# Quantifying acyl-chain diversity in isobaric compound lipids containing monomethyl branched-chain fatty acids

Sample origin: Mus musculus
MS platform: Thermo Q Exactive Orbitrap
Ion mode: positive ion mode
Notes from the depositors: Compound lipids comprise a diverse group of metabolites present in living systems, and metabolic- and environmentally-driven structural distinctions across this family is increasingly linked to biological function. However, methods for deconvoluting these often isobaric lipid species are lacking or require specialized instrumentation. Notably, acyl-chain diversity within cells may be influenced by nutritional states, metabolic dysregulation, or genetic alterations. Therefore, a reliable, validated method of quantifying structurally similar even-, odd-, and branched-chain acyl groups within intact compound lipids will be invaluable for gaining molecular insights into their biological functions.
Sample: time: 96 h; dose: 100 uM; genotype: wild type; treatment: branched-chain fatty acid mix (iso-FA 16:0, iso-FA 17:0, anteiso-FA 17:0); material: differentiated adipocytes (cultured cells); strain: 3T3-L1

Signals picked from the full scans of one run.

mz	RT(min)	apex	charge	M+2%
878.745	26.83	6.1e5	-	-
864.836	26.83	3.9e5	-	-
1101.982	26.83	3.8e5	-	-
899.746	26.85	1.4e6	-	-
935.805	26.85	9.6e5	1	20
1079.916	26.85	3.3e5	1	-
878.931	26.85	3.3e5	-	-
956.863	26.86	1.1e6	1	65
577.554	26.86	1.0e6	1	-
972.895	26.87	3.2e5	1	-
1000.925	26.87	3.1e5	-	-
537.488	26.89	1.8e6	1	-
794.759	26.89	1.4e6	1	-
986.910	26.89	3.1e5	1	-
631.565	26.89	3.1e5	-	-
952.918	26.89	3.0e5	-	-
954.848	26.89	3.0e5	1	-
810.752	26.90	3.3e6	1	-
846.755	26.90	2.7e6	1	-
794.722	26.90	2.7e6	1	-
818.723	26.90	2.6e6	1	-
937.898	26.90	2.4e6	1	-
796.737	26.90	2.4e6	1	13
806.722	26.90	2.3e6	1	-
874.784	26.90	2.0e6	-	-
871.771	26.90	1.9e6	1	22
792.707	26.90	1.6e6	-	-
928.832	26.90	1.3e6	1	-
873.730	26.90	1.2e6	1	21
860.768	26.90	1.2e6	1	-
874.823	26.90	8.7e5	-	-
888.798	26.90	8.1e5	1	-
732.552	26.90	7.3e5	-	-
833.741	26.90	6.7e5	-	-
782.722	26.90	6.0e5	-	-
778.692	26.90	4.4e5	-	-
760.585	26.90	4.3e5	-	-
887.747	26.90	4.3e5	1	-
1048.948	26.90	4.0e5	1	-
827.709	26.90	3.9e5	1	-
804.709	26.90	3.5e5	-	-
825.693	26.90	3.5e5	-	-
790.691	26.90	3.4e5	-	-
855.740	26.90	3.0e5	-	-
925.763	26.92	8.2e5	1	30
1693.528	26.92	6.1e5	1	-
1707.543	26.92	4.2e5	1	-
960.895	26.93	2.0e6	1	-
974.911	26.95	2.0e6	1	-
946.878	26.95	1.4e6	1	-
988.926	26.95	1.4e6	1	27
875.827	26.95	4.6e5	-	-
551.539	26.96	3.7e6	1	9
912.836	26.96	1.2e6	1	-
575.539	26.99	8.0e5	1	-
1770.570	26.99	3.8e5	1	92
589.555	27.00	4.6e5	-	-
796.774	27.02	3.3e6	1	18
899.746	27.02	2.0e6	1	30
1744.557	27.02	1.4e6	1	70
779.747	27.02	6.6e5	1	-
831.779	27.02	6.0e5	1	-
801.731	27.03	4.3e5	1	-
951.758	27.03	4.0e5	-	-
941.729	27.03	3.2e5	1	-
369.351	27.05	4.2e5	-	-
603.534	27.06	9.9e5	1	-
910.824	27.06	7.2e5	1	-
860.806	27.08	2.2e6	1	-
809.778	27.08	6.8e5	-	-
863.787	27.09	1.7e6	-	-
796.736	27.09	1.3e6	1	-
1718.539	27.09	8.7e5	1	72
780.706	27.09	4.9e5	-	-
1707.542	27.09	4.0e5	1	-
827.745	27.11	1.3e6	-	-
886.821	27.11	9.9e5	1	-
909.866	27.12	3.6e6	1	10
873.730	27.12	1.8e6	1	23
1692.524	27.12	1.3e6	1	65
896.852	27.12	1.0e6	1	-
906.885	27.12	3.4e5	-	-
1687.566	27.12	3.2e5	-	-
805.764	27.13	1.7e6	1	20
853.734	27.13	3.6e5	-	-
1706.539	27.13	3.1e5	-	-
925.743	27.15	3.1e5	1	-
828.750	27.16	7.6e5	1	-
1088.979	27.16	6.1e5	1	-
839.746	27.18	5.1e5	1	-
834.754	27.19	3.0e6	-	-
876.800	27.19	2.8e6	-	-
808.738	27.19	2.7e6	1	-
862.784	27.19	2.6e6	1	-
810.752	27.19	2.0e6	1	-
794.723	27.19	1.8e6	1	-
846.755	27.19	1.5e6	1	-
890.815	27.19	1.4e6	1	-
806.722	27.19	1.3e6	1	-
818.723	27.19	1.3e6	1	-
